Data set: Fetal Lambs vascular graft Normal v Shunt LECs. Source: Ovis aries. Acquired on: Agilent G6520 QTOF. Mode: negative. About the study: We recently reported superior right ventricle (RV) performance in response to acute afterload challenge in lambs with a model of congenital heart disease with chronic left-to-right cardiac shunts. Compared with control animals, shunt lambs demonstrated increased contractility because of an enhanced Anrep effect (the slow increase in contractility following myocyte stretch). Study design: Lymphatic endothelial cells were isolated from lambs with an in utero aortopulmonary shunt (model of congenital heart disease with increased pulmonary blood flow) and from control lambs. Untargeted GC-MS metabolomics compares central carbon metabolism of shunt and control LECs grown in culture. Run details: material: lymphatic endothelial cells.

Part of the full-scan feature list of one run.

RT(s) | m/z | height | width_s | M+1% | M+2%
1420 | 196.881 | 1.5e3 | 9 | - | -
1422 | 278.939 | 1.4e3 | 6 | - | -
1423 | 252.903 | 1.7e3 | 139 | - | -
1425 | 194.881 | 2.3e3 | 128 | - | -
1425 | 244.964 | 2.3e3 | 92 | - | -
1427 | 194.877 | 2.3e3 | 9 | - | -
1429 | 276.946 | 1.6e3 | 24 | - | -
1434 | 192.992 | 1.9e3 | 12 | - | -
1434 | 780.026 | 1.7e3 | 261 | - | -
1435 | 176.980 | 1.6e3 | 111 | - | -
1442 | 983.996 | 2.5e3 | 193 | 23 | -
1446 | 235.002 | 2.4e3 | 12 | - | -
1446 | 414.817 | 1.5e3 | 79 | - | -
1446 | 254.955 | 1.4e3 | 15 | - | -
1447 | 396.852 | 1.5e3 | 55 | - | -
1447 | 134.972 | 1.4e3 | 82 | - | -
1449 | 276.947 | 1.4e3 | 7 | - | -
1450 | 310.898 | 1.4e3 | 10 | 29 | 34
1451 | 410.850 | 1.5e3 | 71 | - | -
1454 | 196.879 | 1.6e3 | 18 | - | -
1454 | 176.983 | 1.4e3 | 13 | - | -
1457 | 233.924 | 1.4e3 | 63 | - | -
1462 | 256.899 | 2.2e3 | 66 | - | -
1462 | 192.992 | 1.7e3 | 21 | - | -
1465 | 244.965 | 2.0e3 | 14 | - | -
1466 | 235.002 | 2.3e3 | 12 | - | -
1469 | 234.921 | 1.6e3 | 66 | - | -
1471 | 410.852 | 1.7e3 | 28 | - | -
1474 | 412.839 | 1.5e3 | 14 | - | -
1475 | 235.018 | 2.2e3 | 15 | - | -
1475 | 192.993 | 1.7e3 | 6 | - | -
1476 | 172.830 | 1.6e3 | 107 | - | -
1477 | 186.974 | 1.4e3 | 23 | - | -
1478 | 336.897 | 2.9e3 | 75 | - | -
1478 | 256.898 | 1.6e3 | 6 | - | -
1479 | 310.895 | 1.8e3 | 60 | - | -
1481 | 254.954 | 1.4e3 | 67 | - | -
1481 | 358.877 | 1.4e3 | 63 | - | -
1482 | 396.857 | 1.5e3 | 35 | - | -
1486 | 216.923 | 2.1e3 | 263 | - | -
1492 | 192.887 | 2.3e3 | 28 | - | -
1493 | 192.993 | 1.5e3 | 13 | - | -
1493 | 193.029 | 1.4e3 | 10 | - | -
1494 | 412.832 | 1.4e3 | 42 | - | -
1495 | 256.900 | 2.0e3 | 79 | - | -
1496 | 244.965 | 1.8e3 | 22 | - | -
1496 | 196.881 | 1.7e3 | 29 | - | -
1497 | 234.921 | 1.8e3 | 54 | - | -
1497 | 252.905 | 1.6e3 | 8 | - | -
1499 | 134.973 | 1.5e3 | 35 | - | -
1508 | 235.021 | 2.4e3 | 23 | - | -
1508 | 244.964 | 1.9e3 | 83 | - | -
1509 | 233.044 | 1.7e3 | 19 | - | -
1510 | 352.851 | 1.5e3 | 20 | - | -
1513 | 192.891 | 2.0e3 | 28 | - | -
1515 | 254.901 | 3.0e3 | 159 | - | -
1522 | 196.885 | 1.6e3 | 9 | - | -
1523 | 186.973 | 1.4e3 | 21 | - | -
1528 | 192.888 | 2.1e3 | 48 | - | -
1529 | 436.856 | 2.0e3 | 227 | - | -
1529 | 440.854 | 1.5e3 | 126 | - | -
1530 | 192.994 | 1.4e3 | 12 | - | -
1533 | 194.880 | 2.5e3 | 80 | - | -
1533 | 412.833 | 1.5e3 | 52 | - | -
1533 | 233.044 | 1.5e3 | 31 | - | -
1536 | 408.860 | 1.4e3 | 148 | - | -
1536 | 252.904 | 1.4e3 | 6 | - | -
1543 | 438.853 | 1.8e3 | 274 | - | -
1544 | 196.880 | 1.6e3 | 6 | - | -
1545 | 294.892 | 1.6e3 | 105 | - | -
1546 | 179.014 | 3.8e3 | 659 | - | -
1548 | 252.903 | 1.5e3 | 128 | - | -
1550 | 176.929 | 2.5e3 | 134 | - | -
1556 | 186.977 | 1.6e3 | 22 | - | -
1557 | 235.024 | 2.0e3 | 9 | - | -
1559 | 196.888 | 1.4e3 | 18 | - | -
1560 | 122.032 | 1.4e3 | 32 | - | -
1561 | 196.882 | 1.7e3 | 9 | - | -
1563 | 233.042 | 1.6e3 | 14 | - | -
1565 | 193.030 | 1.5e3 | 8 | - | -
1568 | 256.899 | 1.8e3 | 26 | - | -
1568 | 254.953 | 1.4e3 | 18 | - | -
1570 | 176.928 | 2.4e3 | 14 | - | -
1570 | 294.896 | 1.5e3 | 14 | - | -
1570 | 438.851 | 1.5e3 | 22 | - | -
1571 | 233.046 | 1.5e3 | 7 | - | -
1572 | 196.885 | 1.6e3 | 6 | - | -
1577 | 278.942 | 1.4e3 | 33 | - | -
1579 | 192.886 | 1.7e3 | 8 | - | -
1580 | 174.954 | 3.9e3 | 272 | - | -
1581 | 196.873 | 1.5e3 | 7 | - | -
1582 | 235.017 | 2.0e3 | 4 | - | -
1582 | 352.853 | 1.7e3 | 73 | - | -
1583 | 258.919 | 3.0e3 | 186 | - | -
1583 | 276.944 | 1.7e3 | 186 | - | -
1583 | 234.923 | 1.5e3 | 12 | - | -
1584 | 194.881 | 2.0e3 | 33 | - | -
1585 | 336.898 | 3.8e3 | 113 | - | -
1585 | 396.859 | 2.2e3 | 71 | - | -
1587 | 310.898 | 2.4e3 | 129 | 30 | 25
1589 | 254.903 | 2.6e3 | 83 | - | -
1589 | 412.835 | 1.4e3 | 40 | - | -
1590 | 192.891 | 1.8e3 | 8 | - | -
1590 | 192.993 | 1.8e3 | 24 | - | -
1592 | 233.045 | 1.7e3 | 9 | - | -
1594 | 292.890 | 5.2e3 | 164 | 23 | -
1596 | 235.015 | 2.2e3 | 14 | - | -
1596 | 358.877 | 1.4e3 | 83 | - | -
1597 | 233.922 | 1.5e3 | 8 | - | -
1598 | 116.962 | 4.9e3 | 381 | - | -
1598 | 192.894 | 1.7e3 | 10 | - | -
1599 | 192.890 | 2.1e3 | 14 | - | -
1600 | 155.947 | 3.3e3 | 219 | - | -
1600 | 605.995 | 1.8e3 | 30 | - | -
1600 | 256.898 | 1.5e3 | 7 | - | -
1601 | 173.957 | 3.7e3 | 204 | - | -
1602 | 210.917 | 1.7e3 | 27 | - | -
1603 | 176.929 | 2.5e3 | 54 | - | -
1603 | 881.019 | 1.5e3 | 14 | - | -
1604 | 194.939 | 5.1e3 | 331 | - | -
1604 | 408.858 | 1.4e3 | 73 | - | -
1605 | 156.950 | 3.5e3 | 285 | - | -
1606 | 253.021 | 1.4e3 | 24 | - | -
1608 | 235.017 | 2.3e3 | 14 | - | -
1608 | 256.902 | 1.4e3 | 24 | - | -
1610 | 98.952 | 2.2e3 | 286 | - | -
1610 | 186.974 | 1.7e3 | 59 | - | -
1611 | 134.972 | 1.5e3 | 70 | - | -
1612 | 280.980 | 1.4e3 | 8 | - | -
1613 | 380.976 | 1.6e3 | 8 | - | -
1614 | 433.294 | 3.3e3 | 38 | 30 | -
1615 | 199.170 | 2.7e3 | 18 | 14 | -
1616 | 235.181 | 3.5e3 | 29 | - | -
1619 | 227.201 | 2.6e3 | 14 | - | -
1619 | 282.252 | 1.5e3 | 27 | - | -
1620 | 235.019 | 2.4e3 | 9 | - | -
1621 | 1040.037 | 1.9e3 | 762 | - | -
1622 | 311.169 | 4.0e3 | 11 | - | -
1624 | 284.266 | 1.6e3 | 16 | - | -
1634 | 233.923 | 1.4e3 | 10 | - | -
1642 | 194.886 | 1.9e3 | 27 | - | -
1643 | 325.184 | 1.4e3 | 33 | - | -
1644 | 193.028 | 1.7e3 | 6 | - | -
1657 | 235.022 | 2.4e3 | 6 | - | -
1660 | 173.957 | 2.2e3 | 40 | - | -
1666 | 165.017 | 1.6e3 | 7 | - | -
1675 | 194.936 | 2.3e3 | 10 | - | -
1678 | 325.185 | 1.5e3 | 35 | - | -
1678 | 256.900 | 1.4e3 | 87 | - | -
1682 | 192.886 | 2.0e3 | 56 | - | -
1682 | 438.855 | 1.4e3 | 68 | - | -
1684 | 194.939 | 2.4e3 | 23 | - | -
1685 | 235.025 | 2.6e3 | 16 | - | -
1687 | 605.998 | 1.5e3 | 72 | - | -
1696 | 256.238 | 1.6e3 | 16 | - | -
1697 | 196.880 | 1.4e3 | 29 | - | -
1705 | 436.861 | 1.4e3 | 63 | - | -
1706 | 292.890 | 1.7e3 | 62 | - | -
1708 | 194.937 | 2.3e3 | 53 | - | -
1709 | 176.043 | 1.7e3 | 9 | - | -
1709 | 284.267 | 1.4e3 | 105 | - | -
1710 | 325.185 | 1.6e3 | 25 | - | -
1712 | 151.055 | 3.9e3 | 261 | - | -
1712 | 235.020 | 2.4e3 | 6 | - | -
1716 | 216.924 | 1.7e3 | 156 | - | -
1719 | 193.028 | 1.9e3 | 5 | - | -
1719 | 235.181 | 1.5e3 | 27 | - | -
1724 | 121.034 | 1.7e3 | 50 | - | -
1732 | 196.878 | 1.5e3 | 29 | - | -
1737 | 235.181 | 1.7e3 | 19 | - | -
1738 | 325.182 | 1.8e3 | 20 | - | -
1741 | 410.853 | 1.7e3 | 156 | - | -
1742 | 256.236 | 1.8e3 | 90 | - | -
1743 | 1031.980 | 2.0e3 | 143 | - | -
1743 | 192.887 | 2.0e3 | 8 | - | -
1746 | 216.925 | 1.5e3 | 8 | - | -
1746 | 156.951 | 1.5e3 | 32 | - | -
1746 | 252.902 | 1.5e3 | 196 | - | -
1748 | 311.169 | 1.8e3 | 17 | - | -
1755 | 233.047 | 2.1e3 | 6 | - | -
1755 | 284.267 | 1.5e3 | 19 | - | -
1757 | 282.251 | 1.9e3 | 59 | - | -
1759 | 247.058 | 1.6e3 | 54 | - | -
1763 | 302.988 | 2.0e3 | 161 | - | -
1763 | 194.880 | 1.8e3 | 13 | - | -
1766 | 311.171 | 1.8e3 | 10 | - | -
1767 | 194.882 | 1.9e3 | 18 | - | -
1768 | 256.897 | 1.4e3 | 25 | - | -
1769 | 282.252 | 1.7e3 | 47 | - | -
1772 | 235.180 | 1.5e3 | 28 | - | -
1775 | 276.946 | 1.4e3 | 51 | - | -
1777 | 235.182 | 1.4e3 | 12 | - | -
1778 | 235.019 | 2.7e3 | 16 | - | -
1779 | 194.884 | 1.8e3 | 11 | - | -
1780 | 311.169 | 2.0e3 | 136 | - | -
1781 | 247.062 | 1.6e3 | 13 | - | -
1787 | 194.879 | 2.0e3 | 26 | - | -
1787 | 256.235 | 1.5e3 | 9 | - | -
1789 | 256.238 | 1.8e3 | 17 | - | -
1790 | 196.878 | 1.5e3 | 31 | - | -
1794 | 305.218 | 1.4e3 | 54 | - | -
1796 | 235.021 | 2.5e3 | 12 | - | -
1796 | 304.987 | 1.4e3 | 170 | - | -
1797 | 157.123 | 3.6e3 | 305 | - | -
1800 | 193.023 | 1.8e3 | 22 | - | -
1803 | 171.136 | 1.9e3 | 8 | - | -
1803 | 194.939 | 1.6e3 | 8 | - | -
1804 | 176.045 | 2.4e3 | 316 | - | -
1805 | 408.860 | 1.4e3 | 144 | - | -
1809 | 227.202 | 2.1e3 | 134 | - | -
1809 | 247.059 | 1.7e3 | 13 | - | -
1812 | 194.881 | 2.0e3 | 23 | - | -
1812 | 282.254 | 1.6e3 | 9 | - | -
1813 | 194.937 | 2.0e3 | 29 | - | -
1813 | 235.181 | 1.7e3 | 48 | - | -
1814 | 233.045 | 2.8e3 | 312 | - | -
1815 | 192.993 | 1.6e3 | 13 | - | -
1816 | 256.898 | 1.4e3 | 42 | - | -
1819 | 302.990 | 1.7e3 | 16 | - | -
1820 | 156.952 | 1.4e3 | 76 | - | -
1822 | 410.854 | 1.5e3 | 41 | - | -
1828 | 291.199 | 1.6e3 | 108 | - | -
1834 | 192.993 | 1.8e3 | 7 | - | -
1834 | 410.851 | 1.5e3 | 4 | - | -
1834 | 412.841 | 1.4e3 | 18 | - | -
1837 | 235.016 | 2.6e3 | 6 | - | -
1838 | 122.967 | 5.3e3 | 204 | - | -
1841 | 199.168 | 1.6e3 | 12 | - | -
1842 | 410.857 | 1.4e3 | 9 | - | -
1843 | 194.880 | 1.8e3 | 24 | - | -
1849 | 194.938 | 1.7e3 | 37 | - | -
1849 | 247.059 | 1.7e3 | 46 | - | -
1850 | 304.987 | 1.5e3 | 32 | - | -
1851 | 235.015 | 2.8e3 | 10 | - | -
1853 | 438.851 | 1.8e3 | 9 | - | -
1853 | 305.216 | 1.4e3 | 5 | - | -
1854 | 282.252 | 1.8e3 | 64 | - | -
1855 | 263.038 | 3.5e3 | 12 | - | -
1855 | 235.002 | 2.8e3 | 12 | - | -
1856 | 171.138 | 2.6e3 | 291 | - | -
1856 | 256.236 | 1.9e3 | 73 | - | -
1857 | 192.881 | 1.8e3 | 17 | - | -
1857 | 192.994 | 1.8e3 | 21 | - | -
1857 | 436.858 | 1.4e3 | 73 | - | -
1857 | 196.877 | 1.4e3 | 60 | - | -
1858 | 235.033 | 2.4e3 | 7 | - | -
1868 | 254.902 | 2.2e3 | 12 | - | -
1871 | 193.032 | 1.8e3 | 8 | - | -
1872 | 247.058 | 2.1e3 | 13 | - | -
1874 | 305.218 | 1.5e3 | 29 | - | -
1875 | 204.912 | 2.7e3 | 200 | - | -
1876 | 192.886 | 1.6e3 | 11 | - | -
1880 | 235.034 | 2.2e3 | 10 | - | -
1881 | 235.002 | 2.7e3 | 11 | - | -
1881 | 192.993 | 1.9e3 | 15 | - | -
1885 | 192.883 | 1.7e3 | 70 | - | -
1887 | 284.267 | 1.5e3 | 139 | - | -
1888 | 247.060 | 1.5e3 | 36 | - | -
1892 | 216.924 | 1.7e3 | 79 | - | -
1894 | 256.237 | 1.7e3 | 6 | - | -
1896 | 280.234 | 1.4e3 | 30 | - | -
1897 | 143.107 | 2.6e3 | 244 | - | -
1897 | 978.978 | 1.6e3 | 73 | - | -
1897 | 276.948 | 1.5e3 | 12 | - | -
1900 | 254.899 | 2.0e3 | 76 | - | -
1901 | 196.876 | 1.5e3 | 48 | - | -
1902 | 244.965 | 3.7e3 | 281 | - | -
1902 | 256.899 | 1.7e3 | 35 | - | -
1904 | 235.019 | 2.8e3 | 7 | - | -
1904 | 278.944 | 1.5e3 | 37 | - | -
1905 | 141.016 | 2.6e3 | 191 | - | -
1905 | 192.993 | 2.2e3 | 8 | - | -
1906 | 282.252 | 1.9e3 | 36 | - | -
1906 | 247.061 | 1.6e3 | 10 | - | -
1906 | 276.945 | 1.4e3 | 41 | - | -
1910 | 59.014 | 2.5e3 | 80 | - | -
1910 | 302.987 | 2.1e3 | 100 | 26 | -
1910 | 414.817 | 1.4e3 | 18 | - | -
1911 | 194.937 | 1.6e3 | 41 | - | -
1911 | 412.835 | 1.4e3 | 32 | - | -
1913 | 115.076 | 1.6e3 | 62 | - | -
1917 | 157.131 | 2.5e3 | 7 | - | -
1917 | 233.056 | 2.3e3 | 7 | - | -
1917 | 143.115 | 2.2e3 | 7 | - | -
1920 | 294.914 | 1.5e3 | 7 | - | -
1921 | 116.969 | 2.7e3 | 7 | - | -
1921 | 199.179 | 1.6e3 | 7 | - | -
1921 | 141.024 | 1.4e3 | 7 | - | -
1926 | 325.183 | 1.8e3 | 13 | - | -
1927 | 410.851 | 1.4e3 | 6 | 28 | -
1927 | 232.924 | 1.4e3 | 31 | - | -
1928 | 252.903 | 1.6e3 | 40 | - | -
1928 | 311.170 | 1.6e3 | 61 | - | -
1928 | 305.218 | 1.4e3 | 26 | - | -
1929 | 227.201 | 1.8e3 | 27 | - | -
1932 | 235.016 | 3.3e3 | 16 | - | -
1933 | 196.877 | 1.4e3 | 47 | - | -
1935 | 254.900 | 1.9e3 | 70 | - | -
1936 | 247.060 | 1.5e3 | 24 | - | -
1944 | 199.170 | 2.0e3 | 109 | - | -
1945 | 176.045 | 2.3e3 | 112 | - | -
1945 | 228.933 | 1.5e3 | 25 | - | -
1947 | 235.003 | 3.2e3 | 15 | - | -
1947 | 235.035 | 2.5e3 | 11 | - | -
1947 | 302.988 | 2.1e3 | 65 | - | -
1947 | 410.854 | 1.5e3 | 33 | - | -
1948 | 438.855 | 1.6e3 | 84 | - | -
1951 | 304.987 | 1.5e3 | 24 | - | -
1952 | 121.036 | 1.4e3 | 51 | - | -
1956 | 294.904 | 1.8e3 | 35 | - | -
1960 | 228.932 | 1.5e3 | 14 | - | -
1968 | 192.993 | 2.1e3 | 97 | - | -
1969 | 235.181 | 1.4e3 | 67 | - | -
1970 | 247.060 | 1.8e3 | 37 | - | -
1970 | 282.250 | 1.6e3 | 10 | - | -
1974 | 276.947 | 1.4e3 | 55 | - | -
1975 | 436.855 | 1.5e3 | 9 | - | -
1976 | 305.217 | 1.4e3 | 57 | - | -
1980 | 179.014 | 3.3e3 | 109 | - | -
1980 | 228.931 | 1.9e3 | 22 | - | -
1984 | 282.249 | 1.7e3 | 9 | - | -
1986 | 311.169 | 1.7e3 | 50 | - | -
1987 | 227.199 | 1.7e3 | 11 | - | -
1988 | 252.904 | 1.6e3 | 12 | - | -
1991 | 228.935 | 1.5e3 | 11 | - | -
1992 | 192.883 | 1.8e3 | 92 | - | -
1993 | 325.184 | 1.7e3 | 75 | 30 | -
1994 | 235.011 | 3.3e3 | 7 | - | -
1994 | 247.060 | 1.5e3 | 25 | - | -
1995 | 294.903 | 1.8e3 | 67 | - | -
1998 | 284.267 | 1.5e3 | 56 | - | -
2001 | 228.933 | 1.6e3 | 21 | - | -
2002 | 256.236 | 2.1e3 | 121 | - | -
2003 | 216.924 | 1.4e3 | 101 | - | -
2005 | 193.035 | 1.6e3 | 22 | - | -
2006 | 278.944 | 1.5e3 | 62 | - | -
2007 | 233.045 | 2.5e3 | 109 | - | -
2008 | 284.268 | 1.4e3 | 8 | - | -
2009 | 605.997 | 1.6e3 | 51 | - | -
2009 | 881.025 | 1.5e3 | 114 | - | -
2009 | 196.877 | 1.4e3 | 14 | - | -
2010 | 265.148 | 1.8e3 | 89 | - | -
2010 | 410.853 | 1.6e3 | 46 | - | -
2011 | 194.937 | 1.7e3 | 165 | - | -
2012 | 276.946 | 1.4e3 | 45 | - | -
2016 | 235.014 | 2.9e3 | 11 | - | -
2017 | 304.988 | 1.5e3 | 64 | - | -
2017 | 291.199 | 1.4e3 | 62 | - | -
2018 | 302.988 | 2.1e3 | 84 | - | -
2019 | 325.187 | 1.4e3 | 14 | - | -
2023 | 194.879 | 1.9e3 | 71 | - | -
2024 | 235.003 | 3.2e3 | 5 | - | -
2024 | 265.147 | 1.6e3 | 46 | - | -
2026 | 256.901 | 1.4e3 | 17 | - | -
2031 | 247.058 | 1.5e3 | 13 | - | -
2035 | 305.216 | 1.6e3 | 33 | - | -
2042 | 325.184 | 1.7e3 | 58 | - | -
2042 | 881.018 | 1.4e3 | 7 | - | -
2045 | 192.993 | 2.2e3 | 40 | - | -
2045 | 193.033 | 1.6e3 | 6 | - | -
2045 | 256.898 | 1.4e3 | 40 | - | -
2046 | 410.853 | 1.7e3 | 44 | - | -
2052 | 193.035 | 1.6e3 | 4 | - | -
2054 | 196.875 | 1.4e3 | 76 | - | -
2056 | 311.168 | 1.6e3 | 31 | - | -
2057 | 410.853 | 1.6e3 | 30 | - | -
2060 | 201.113 | 1.4e3 | 30 | - | -
2061 | 291.199 | 1.4e3 | 45 | - | -
2063 | 252.903 | 1.5e3 | 84 | - | -
2068 | 305.217 | 1.6e3 | 32 | - | -
2070 | 408.860 | 1.6e3 | 45 | - | -
2072 | 199.169 | 1.8e3 | 61 | - | -
2077 | 193.032 | 1.8e3 | 11 | - | -
2079 | 247.056 | 1.6e3 | 11 | - | -
2083 | 235.011 | 3.5e3 | 8 | - | -
2085 | 193.036 | 1.5e3 | 10 | - | -
2087 | 302.990 | 1.6e3 | 11 | - | -
2090 | 202.986 | 1.4e3 | 26 | - | -
2092 | 192.993 | 2.4e3 | 26 | - | -
